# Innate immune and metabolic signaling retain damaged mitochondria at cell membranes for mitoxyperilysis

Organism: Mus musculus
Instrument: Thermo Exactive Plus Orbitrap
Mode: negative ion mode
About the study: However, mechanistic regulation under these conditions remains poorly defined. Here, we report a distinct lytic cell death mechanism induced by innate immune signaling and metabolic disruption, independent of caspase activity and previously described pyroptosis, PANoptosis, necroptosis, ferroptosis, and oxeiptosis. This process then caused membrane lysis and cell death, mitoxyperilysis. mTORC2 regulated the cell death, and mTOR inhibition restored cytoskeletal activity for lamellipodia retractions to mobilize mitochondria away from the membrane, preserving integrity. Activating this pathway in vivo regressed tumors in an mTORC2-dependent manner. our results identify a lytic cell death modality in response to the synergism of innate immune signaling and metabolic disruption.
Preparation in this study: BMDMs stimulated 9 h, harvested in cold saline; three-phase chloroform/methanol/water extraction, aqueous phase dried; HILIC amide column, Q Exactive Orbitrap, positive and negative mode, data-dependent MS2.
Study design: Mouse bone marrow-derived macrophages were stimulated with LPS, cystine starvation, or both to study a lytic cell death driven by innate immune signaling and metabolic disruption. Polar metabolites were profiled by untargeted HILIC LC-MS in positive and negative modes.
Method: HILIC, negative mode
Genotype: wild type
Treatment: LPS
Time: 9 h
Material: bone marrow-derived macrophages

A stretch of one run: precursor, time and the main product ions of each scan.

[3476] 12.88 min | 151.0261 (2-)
{"masses": [92.928, 108.020, 126.031, 151.026], "heights": [4, 19, 2, 100]}

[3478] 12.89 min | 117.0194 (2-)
{"masses": [73.029, 99.009, 117.019], "heights": [100, 11, 32]}

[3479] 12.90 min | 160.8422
{"masses": [57.034, 99.045, 160.842], "heights": [1, 1, 100]}

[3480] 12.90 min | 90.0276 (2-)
{"masses": [72.017, 88.012, 90.028], "heights": [3, 2, 100]}

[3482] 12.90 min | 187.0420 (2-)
{"masses": [71.013, 115.021, 187.042], "heights": [2, 31, 100]}

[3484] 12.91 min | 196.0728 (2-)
{"masses": [70.946, 72.943, 93.046, 110.072, 136.052, 152.083, 154.062, 160.842, 178.062, 196.073], "heights": [9, 7, 26, 33, 8, 7, 100, 34, 15, 35]}

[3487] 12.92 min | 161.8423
{"masses": [119.036, 120.020, 161.842], "heights": [100, 8, 87]}

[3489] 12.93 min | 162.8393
{"masses": [162.839, 163.045], "heights": [100, 2]}

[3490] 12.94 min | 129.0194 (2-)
{"masses": [85.029, 129.019], "heights": [100, 10]}

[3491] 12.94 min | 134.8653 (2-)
{"masses": [92.025, 134.865], "heights": [1, 100]}

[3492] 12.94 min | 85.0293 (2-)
{"masses": [53.549, 55.529, 78.649, 85.029], "heights": [1, 1, 1, 100]}

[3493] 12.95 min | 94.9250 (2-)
{"masses": [76.970, 79.957, 94.925], "heights": [2, 43, 100]}

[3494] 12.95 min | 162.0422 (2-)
{"masses": [119.036, 120.020, 162.042], "heights": [35, 3, 100]}

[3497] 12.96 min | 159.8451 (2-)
{"masses": [52.493, 61.988, 88.040, 109.320, 119.974, 155.582, 159.845], "heights": [1, 1, 1, 1, 1, 1, 100]}

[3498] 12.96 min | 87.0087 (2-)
{"masses": [51.407, 58.789, 71.268, 73.208, 74.915, 75.305, 81.990, 87.009, 89.625, 99.333], "heights": [4, 4, 5, 4, 4, 4, 4, 100, 4, 4]}

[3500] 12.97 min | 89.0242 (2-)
{"masses": [71.013, 87.009, 89.024], "heights": [3, 2, 100]}

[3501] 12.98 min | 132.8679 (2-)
{"masses": [59.013, 132.868], "heights": [1, 100]}

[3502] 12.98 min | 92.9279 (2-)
{"masses": [92.928, 93.035], "heights": [100, 10]}

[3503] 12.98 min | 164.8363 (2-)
{"masses": [164.837], "heights": [100]}

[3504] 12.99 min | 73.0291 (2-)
{"masses": [55.018, 73.029], "heights": [1, 100]}

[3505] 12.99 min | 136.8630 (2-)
{"masses": [93.034, 93.046, 136.863], "heights": [1, 1, 100]}

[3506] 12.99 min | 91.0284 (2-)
{"masses": [63.364, 67.017, 70.508, 73.018, 82.368, 82.973, 91.029, 101.668], "heights": [1, 1, 1, 1, 1, 1, 100, 1]}

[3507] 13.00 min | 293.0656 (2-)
{"masses": [89.024, 125.047, 221.012, 221.155, 236.106], "heights": [100, 24, 14, 7, 6]}

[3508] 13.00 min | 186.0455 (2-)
{"masses": [71.013, 114.024, 115.021, 186.046], "heights": [2, 31, 2, 100]}

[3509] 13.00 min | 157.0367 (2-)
{"masses": [50.834, 52.480, 53.617, 57.711, 60.514, 61.988, 64.133, 71.025, 84.492, 91.963, 93.449, 97.004, 105.205, 106.694, 110.971, 113.061, 113.097, 114.031, 116.701, 118.657, 120.419, 132.281, 151.768, 157.037, 177.007], "heights": [6, 5, 6, 5, 6, 7, 6, 6, 6, 7, 7, 88, 5, 7, 6, 38, 11, 100, 7, 6, 6, 6, 8, 10, 6]}

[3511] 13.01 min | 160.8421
{"masses": [99.045, 160.842], "heights": [1, 100]}

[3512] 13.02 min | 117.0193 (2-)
{"masses": [73.029, 99.009, 117.019], "heights": [100, 11, 29]}

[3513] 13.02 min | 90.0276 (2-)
{"masses": [72.017, 88.012, 90.028], "heights": [3, 2, 100]}

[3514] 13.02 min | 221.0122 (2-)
{"masses": [148.991, 221.012], "heights": [69, 100]}

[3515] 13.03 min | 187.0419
{"masses": [71.013, 115.021, 187.042], "heights": [2, 32, 100]}

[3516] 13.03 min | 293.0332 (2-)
{"masses": [89.024, 115.051, 125.047, 221.012, 221.155, 236.105], "heights": [100, 6, 29, 16, 6, 5]}

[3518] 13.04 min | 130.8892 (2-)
{"masses": [85.066, 87.045, 113.025, 130.889], "heights": [1, 21, 1, 100]}

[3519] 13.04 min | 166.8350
{"masses": [148.973, 166.836], "heights": [10, 100]}

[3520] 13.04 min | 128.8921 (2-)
{"masses": [85.029, 128.892], "heights": [100, 57]}

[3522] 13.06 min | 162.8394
{"masses": [162.839, 163.045], "heights": [100, 1]}

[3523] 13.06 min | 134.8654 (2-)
{"masses": [134.865, 134.895, 135.031], "heights": [100, 3, 1]}

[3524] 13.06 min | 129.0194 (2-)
{"masses": [85.029, 129.019], "heights": [100, 11]}

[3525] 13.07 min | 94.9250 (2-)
{"masses": [76.970, 79.957, 94.925], "heights": [3, 43, 100]}

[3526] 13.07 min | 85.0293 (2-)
{"masses": [50.463, 55.070, 56.330, 59.416, 60.558, 61.714, 67.862, 69.157, 72.680, 75.199, 78.766, 81.988, 82.712, 85.029, 94.496, 95.007, 96.896, 99.119, 104.108], "heights": [1, 1, 1, 1, 1, 1, 1, 1, 1, 1, 1, 1, 1, 100, 1, 1, 1, 1, 1]}

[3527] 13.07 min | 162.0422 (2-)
{"masses": [119.036, 120.020, 162.042], "heights": [39, 4, 100]}
